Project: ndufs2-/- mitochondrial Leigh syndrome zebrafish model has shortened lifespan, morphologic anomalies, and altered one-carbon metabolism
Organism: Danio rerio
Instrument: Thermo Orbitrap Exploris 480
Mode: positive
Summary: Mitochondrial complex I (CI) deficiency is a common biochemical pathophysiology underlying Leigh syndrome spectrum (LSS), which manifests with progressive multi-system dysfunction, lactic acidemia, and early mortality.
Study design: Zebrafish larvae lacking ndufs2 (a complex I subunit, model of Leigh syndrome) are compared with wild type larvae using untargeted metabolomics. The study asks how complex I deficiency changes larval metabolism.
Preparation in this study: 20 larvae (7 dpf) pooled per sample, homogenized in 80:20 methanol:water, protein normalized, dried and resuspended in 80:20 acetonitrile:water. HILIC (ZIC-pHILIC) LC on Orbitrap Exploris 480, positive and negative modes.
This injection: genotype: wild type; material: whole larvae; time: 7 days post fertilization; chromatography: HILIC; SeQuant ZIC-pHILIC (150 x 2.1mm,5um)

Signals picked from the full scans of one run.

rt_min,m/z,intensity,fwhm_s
5.94,246.145,8.3e4,11
5.94,249.951,8.0e4,17
5.94,719.876,6.7e4,19
5.97,138.055,4.6e5,10
5.97,266.075,2.0e5,11
5.97,233.977,1.6e5,20
5.97,385.027,1.6e5,13
5.97,218.003,1.5e5,20
5.97,417.125,9.9e4,9
5.97,593.218,7.6e4,6
5.99,244.093,6.4e5,10
5.99,112.051,4.2e5,11
5.99,583.256,3.6e5,14
5.99,534.097,1.8e5,10
5.99,275.074,1.7e5,16
5.99,369.053,1.6e5,11
5.99,135.030,1.3e5,7
5.99,302.146,1.0e5,10
5.99,304.104,9.9e4,9
5.99,501.340,9.3e4,20
5.99,291.052,9.0e4,10
5.99,362.230,8.8e4,21
5.99,252.058,8.1e4,13
5.99,236.045,8.1e4,9
6.01,628.184,4.9e5,9
6.01,347.071,4.2e5,10
6.01,153.041,4.1e5,13
6.01,550.071,3.7e5,10
6.01,734.571,2.8e5,53
6.01,227.969,2.5e5,13
6.01,250.025,2.0e5,14
6.01,385.097,1.8e5,11
6.01,576.095,1.7e5,9
6.01,643.162,1.7e5,6
6.01,395.143,1.5e5,9
6.01,191.010,1.5e5,16
6.01,476.126,1.2e5,9
6.01,560.121,1.1e5,9
6.01,498.120,1.1e5,9
6.01,552.068,1.0e5,10
